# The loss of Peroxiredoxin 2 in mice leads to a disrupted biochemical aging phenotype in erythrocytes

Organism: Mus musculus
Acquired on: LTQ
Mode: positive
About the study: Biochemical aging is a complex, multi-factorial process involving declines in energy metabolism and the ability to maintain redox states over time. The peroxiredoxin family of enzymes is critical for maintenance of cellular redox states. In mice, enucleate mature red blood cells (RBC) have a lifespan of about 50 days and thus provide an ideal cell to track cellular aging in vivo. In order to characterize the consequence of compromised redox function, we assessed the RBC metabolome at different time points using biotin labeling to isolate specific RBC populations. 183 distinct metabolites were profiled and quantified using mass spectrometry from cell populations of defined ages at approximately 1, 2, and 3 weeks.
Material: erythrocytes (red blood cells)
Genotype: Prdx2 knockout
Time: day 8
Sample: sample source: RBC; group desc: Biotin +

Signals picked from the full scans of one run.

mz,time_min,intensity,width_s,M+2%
792.3,5.34,1.1e5,9,-
411.9,5.34,8.8e4,15,-
375.3,5.35,1.6e5,2,-
376.1,5.35,1.1e5,2,-
381.3,5.35,1.1e5,2,-
825.7,5.35,9.9e4,2,-
400.1,5.35,5.6e5,2,-
405.3,5.35,2.1e5,2,-
383.3,5.35,9.1e4,3,-
401.3,5.36,2.9e5,4,20
290.1,5.36,1.8e5,2,-
396.2,5.37,8.9e5,4,8
130.2,5.37,1.0e5,25,-
394.5,5.37,1.9e5,11,-
344.1,5.37,1.7e5,2,-
385.3,5.37,1.3e5,3,-
520.2,5.38,4.3e5,2,15
304.1,5.38,3.0e5,2,-
525.4,5.38,2.1e5,2,-
380.2,5.38,1.8e5,2,-
288.1,5.38,1.4e5,2,-
302.1,5.38,1.3e5,2,-
551.7,5.38,1.1e5,2,-
382.2,5.38,9.1e4,7,-
102.2,5.39,3.8e5,25,-
814.5,5.39,1.0e5,6,-
214.3,5.40,1.9e5,2,-
348.1,5.40,1.1e5,2,-
411.3,5.41,1.5e5,8,-
352.1,5.41,9.0e4,2,-
410.2,5.41,1.3e5,8,-
826.8,5.41,9.6e4,3,-
472.2,5.42,6.1e5,2,6
380.2,5.42,2.5e5,2,-
477.4,5.42,2.1e5,2,-
782.5,5.42,1.8e5,4,-
534.0,5.42,8.7e4,2,-
400.1,5.43,1.7e5,2,-
740.4,5.43,9.0e4,6,-
526.2,5.43,8.3e5,2,-
548.3,5.43,1.7e5,2,-
804.6,5.43,1.2e5,5,-
502.2,5.44,1.8e6,2,6
470.2,5.44,3.2e5,2,-
524.3,5.44,2.9e5,2,-
544.3,5.44,1.6e5,2,-
475.4,5.44,1.1e5,2,-
450.1,5.45,1.0e5,4,-
456.1,5.45,8.9e4,3,-
520.3,5.45,2.3e5,2,-
468.1,5.45,1.0e5,3,-
365.3,5.45,9.5e4,2,-
426.1,5.46,3.9e5,3,-
318.2,5.46,1.5e5,3,-
722.6,5.46,1.3e5,3,-
654.1,5.46,8.8e4,2,-
414.2,5.46,7.8e5,2,5
590.4,5.46,1.5e5,2,-
634.4,5.46,1.5e5,2,-
411.1,5.46,1.4e5,5,-
678.4,5.46,1.1e5,2,-
826.4,5.46,9.3e4,5,-
458.2,5.47,5.3e5,2,-
463.4,5.47,2.6e5,2,-
811.5,5.47,2.1e5,6,-
382.3,5.47,1.9e5,2,-
546.4,5.47,1.8e5,2,-
528.2,5.47,1.8e5,2,-
595.4,5.47,9.9e4,2,-
507.4,5.48,1.5e5,2,25
370.2,5.48,1.4e5,2,-
307.1,5.48,1.3e6,2,5
470.1,5.48,7.5e5,2,-
323.5,5.48,4.2e5,2,-
329.3,5.48,4.0e5,2,-
365.9,5.48,3.9e5,2,-
828.7,5.48,1.9e5,2,-
475.4,5.48,1.8e5,2,-
322.4,5.48,1.2e5,2,-
830.6,5.48,1.1e5,2,-
629.2,5.48,9.4e4,1,-
411.5,5.50,1.4e5,2,-
428.1,5.51,7.3e5,3,-
320.2,5.51,9.0e4,4,-
362.0,5.52,4.3e5,3,-
496.3,5.52,3.2e5,2,-
454.0,5.52,2.7e5,3,-
425.4,5.52,2.4e5,2,-
433.4,5.52,1.8e5,3,-
420.3,5.52,1.6e5,5,-
472.2,5.52,9.0e4,2,-
434.4,5.52,8.8e4,4,-
825.8,5.52,1.9e5,2,-
805.1,5.52,1.4e5,3,-
722.2,5.53,1.6e5,2,-
345.1,5.53,1.2e5,3,-
811.1,5.54,3.5e5,2,-
431.4,5.54,1.7e5,3,-
411.8,5.54,1.4e5,4,-
367.3,5.54,1.1e5,3,-
522.4,5.54,8.8e4,2,-
530.2,5.54,7.7e5,2,6
480.2,5.54,4.9e5,2,13
417.4,5.54,3.9e5,3,-
544.4,5.54,3.0e5,2,-
790.3,5.54,2.0e5,3,-
817.5,5.54,1.8e5,2,27
332.1,5.54,1.7e5,2,-
552.3,5.54,1.5e5,1,-
502.3,5.54,1.0e5,2,-
756.5,5.55,1.0e6,2,12
518.3,5.55,7.0e5,1,-
768.5,5.55,6.0e5,2,18
464.2,5.55,4.8e5,3,17
834.6,5.55,4.3e5,2,-
680.1,5.55,3.8e5,2,17
469.4,5.55,3.2e5,2,15
816.5,5.55,2.7e5,2,16
833.6,5.55,2.6e5,2,-
663.4,5.55,2.6e5,2,-
837.6,5.55,2.5e5,2,22
836.6,5.55,2.3e5,2,-
832.5,5.55,2.2e5,2,-
752.3,5.55,1.9e5,2,22
685.5,5.55,1.7e5,2,-
441.4,5.55,1.6e5,2,-
742.6,5.55,1.2e5,2,-
810.6,5.55,1.2e5,4,-
828.6,5.55,1.1e5,2,-
766.5,5.55,1.1e5,2,-
856.6,5.55,1.0e5,2,-
824.5,5.55,9.7e4,3,-
413.3,5.55,9.4e4,3,-
794.5,5.55,9.1e4,2,-
496.4,5.56,4.1e5,2,11
391.1,5.56,1.2e5,9,-
767.9,5.56,9.0e4,1,-
356.2,5.56,1.9e5,2,-
340.2,5.56,1.7e5,2,-
380.3,5.56,9.0e4,3,-
341.3,5.56,8.8e4,2,-
463.6,5.57,1.1e5,4,-
292.1,5.57,8.8e4,2,-
442.2,5.58,2.1e6,2,5
447.4,5.58,4.1e5,2,-
346.2,5.58,1.2e5,3,-
484.0,5.58,1.1e5,2,-
736.5,5.59,1.8e5,7,-
734.5,5.60,1.5e6,6,-
806.5,5.60,1.8e5,5,-
735.5,5.62,6.3e5,6,-
725.6,5.62,1.0e5,5,-
703.4,5.63,3.8e5,4,10
456.2,5.64,5.3e6,2,5
461.4,5.64,7.5e5,2,5
439.2,5.64,5.8e5,2,-
498.0,5.64,1.3e5,2,16
731.5,5.65,9.6e4,5,-
394.5,5.65,1.1e5,13,-
753.4,5.65,9.9e4,3,-
764.3,5.67,9.0e4,4,-
330.1,5.67,1.7e5,2,15
752.5,5.67,1.5e5,3,-
161.0,5.68,1.0e5,20,-
419.1,5.69,1.3e5,8,-
733.8,5.70,1.3e5,4,-
470.2,5.71,1.3e6,2,5
475.4,5.71,3.0e5,2,9
815.6,5.71,1.7e5,4,-
453.2,5.71,1.6e5,2,-
732.5,5.71,1.4e5,3,-
755.9,5.71,1.4e5,1,-
754.6,5.71,9.1e4,6,-
832.4,5.72,2.0e5,4,-
837.6,5.72,9.6e4,3,-
760.5,5.73,2.1e6,4,12
782.5,5.73,1.3e6,8,12
790.3,5.73,5.6e5,4,18
548.1,5.74,3.3e5,2,8
794.4,5.74,2.6e5,4,28
440.1,5.77,2.2e5,2,15
811.1,5.77,1.2e5,3,-
840.2,5.77,1.1e5,4,-
370.2,5.79,1.0e5,2,-
804.5,5.79,2.5e5,6,-
812.3,5.80,9.1e4,8,-
484.2,5.81,1.1e6,2,6
489.4,5.81,2.0e5,2,11
868.6,5.81,8.8e4,2,-
740.3,5.83,3.7e5,4,12
160.9,5.83,1.1e5,14,-
102.2,5.83,2.7e5,11,-
411.6,5.84,1.1e5,8,-
370.1,5.85,2.1e5,2,8
810.6,5.85,1.1e6,4,16
101.2,5.85,9.3e4,42,-
809.8,5.86,2.3e5,4,-
130.2,5.86,1.0e5,14,-
832.6,5.87,6.0e5,3,20
808.5,5.87,2.0e5,4,-
830.5,5.87,9.0e4,3,-
454.0,5.87,8.8e4,5,-
768.4,5.88,2.9e5,5,18
411.2,5.88,1.3e5,3,-
826.5,5.88,1.1e5,3,-
407.5,5.89,3.3e5,2,-
498.2,5.89,1.5e5,3,7
801.5,5.89,9.0e4,2,-
391.1,5.90,2.4e6,2,5
803.0,5.90,6.2e5,2,14
449.9,5.90,5.2e5,2,6
413.3,5.90,3.8e5,2,8
802.3,5.90,1.4e5,2,-
406.1,5.90,1.0e5,2,-
449.4,5.90,9.9e4,3,-
798.5,5.91,3.5e5,2,23
407.9,5.91,2.1e5,3,-
795.7,5.91,1.1e5,3,-
766.4,5.92,6.9e5,5,-
780.5,5.95,3.8e5,4,-
758.5,5.96,2.0e6,6,-
181.0,5.96,1.0e5,11,-
411.0,5.99,1.8e6,5,-
759.5,5.99,9.9e5,6,-
716.3,5.99,2.3e5,2,-
805.4,6.00,4.5e7,3,-
811.0,6.00,1.1e7,3,-
411.5,6.00,3.8e6,4,-
454.0,6.00,1.1e6,4,7
412.9,6.00,4.5e5,3,-
761.9,6.00,2.8e5,3,-
796.4,6.00,1.7e5,3,-
815.3,6.00,1.3e5,3,-
395.1,6.00,3.0e7,3,4
807.0,6.00,7.6e6,3,7
453.4,6.00,2.5e5,4,-
408.1,6.00,1.2e5,3,-
495.0,6.00,9.4e4,2,-
394.5,6.01,3.7e6,3,-
810.3,6.01,2.5e6,3,-
410.3,6.01,1.1e6,2,-
827.2,6.01,5.1e5,2,-
801.4,6.01,1.8e5,2,-
411.8,6.02,2.2e6,5,-
762.5,6.02,1.9e6,3,14
813.1,6.02,1.4e6,3,-
784.5,6.02,9.7e5,2,-
826.5,6.02,4.2e5,5,-
748.4,6.02,3.5e5,3,8
800.8,6.02,1.3e5,5,-
705.5,6.02,1.0e5,3,-
495.8,6.02,9.3e4,4,-
701.5,6.02,9.2e4,3,-
786.6,6.03,1.2e6,5,-
794.4,6.03,1.0e5,2,-
417.4,6.03,9.9e5,5,-
409.3,6.03,2.9e5,1,-
426.1,6.04,1.2e5,5,-
825.5,6.04,1.0e5,2,-
161.0,6.05,1.6e5,8,-
742.4,6.07,3.6e5,4,21
806.6,6.08,1.9e5,8,-
204.1,6.09,1.5e5,4,-
820.7,6.09,9.1e4,4,-
408.4,6.10,1.4e5,2,-
409.1,6.11,6.8e5,2,-
820.0,6.11,1.2e5,2,-
176.0,6.11,1.2e5,14,-
826.1,6.11,9.9e4,3,-
172.9,6.11,8.3e5,14,-
177.0,6.12,3.2e5,14,-
206.7,6.12,2.7e5,6,-
102.2,6.13,3.7e5,26,-
207.9,6.13,1.0e5,10,-
204.7,6.14,4.6e5,9,-
174.3,6.14,1.5e5,3,-
174.9,6.15,4.9e5,14,-
394.5,6.15,2.6e5,3,-
804.5,6.15,1.6e5,7,-
788.5,6.16,5.3e5,5,15
826.9,6.16,1.5e5,3,-
828.7,6.16,1.3e5,2,-
811.2,6.17,5.5e5,3,-
359.3,6.17,2.9e5,10,-
484.1,6.17,2.4e5,2,6
418.5,6.17,1.4e5,7,-
206.0,6.17,1.4e5,8,-
824.7,6.17,1.2e5,2,-
433.4,6.17,9.7e4,2,-
805.0,6.17,3.0e5,2,-
810.5,6.17,1.1e5,10,-
148.9,6.18,7.4e5,9,-
194.8,6.18,4.2e5,8,-
180.7,6.19,1.3e6,8,-
412.0,6.19,3.1e5,4,-
829.4,6.19,1.9e5,3,-
784.5,6.21,2.5e5,5,-
155.1,6.22,9.5e4,10,-
666.3,6.22,9.2e4,2,18
208.7,6.23,2.2e5,13,-
412.1,6.23,1.8e5,2,-
391.1,6.23,1.7e5,13,-
101.2,6.23,1.2e5,17,-
164.2,6.23,9.2e4,2,-
422.4,6.23,1.1e5,5,-
423.1,6.24,4.9e5,3,-
434.1,6.24,1.4e5,4,-
833.5,6.24,1.1e5,4,-
354.2,6.25,9.0e5,16,6
198.8,6.25,3.3e5,20,-
411.6,6.25,2.2e5,7,-
857.7,6.25,1.7e5,2,-
186.9,6.25,1.0e5,14,-
419.1,6.25,1.5e6,3,7
435.5,6.25,5.0e5,2,-
180.1,6.25,3.5e5,8,-
829.5,6.25,3.2e5,4,-
856.9,6.25,1.6e5,2,-
441.4,6.25,1.5e5,4,-
853.5,6.26,4.3e5,4,-
434.6,6.26,2.5e5,3,-
853.9,6.27,4.5e5,3,15
853.0,6.27,2.6e5,3,-
764.3,6.27,2.5e5,3,-
828.7,6.27,2.0e5,2,-
810.7,6.27,1.1e5,6,-
827.6,6.27,1.0e5,2,-
825.1,6.27,1.0e5,2,-
200.3,6.27,9.2e4,5,-
164.9,6.27,4.8e5,6,-
163.0,6.27,1.0e5,9,-
196.8,6.28,2.6e5,15,-
830.6,6.28,1.5e5,4,-
805.4,6.28,1.3e5,5,-
166.1,6.29,1.1e5,32,-
410.3,6.29,9.9e4,4,-
200.9,6.31,1.5e5,19,-
167.0,6.31,1.6e5,49,-
172.1,6.33,1.0e5,4,-
205.1,6.33,9.8e4,5,-
185.1,6.34,9.1e4,32,-
195.2,6.37,2.0e5,10,-
336.8,6.37,1.4e5,5,-
135.1,6.38,1.8e5,19,-
198.0,6.38,1.7e5,15,-
324.3,6.38,1.4e5,18,-
151.1,6.40,2.5e5,27,-
152.1,6.40,1.0e5,36,-
168.1,6.41,1.0e5,42,-
150.1,6.43,1.6e5,17,-
169.1,6.43,1.2e5,41,-
182.0,6.43,1.1e5,35,-
164.0,6.43,2.0e5,23,-
195.8,6.44,9.8e5,16,-
209.8,6.53,1.5e5,25,-
148.1,6.68,2.9e5,2,-
147.1,6.68,1.0e5,7,-
195.2,6.68,8.8e4,10,-
394.5,6.96,9.0e4,6,-
148.1,7.18,1.1e5,2,-
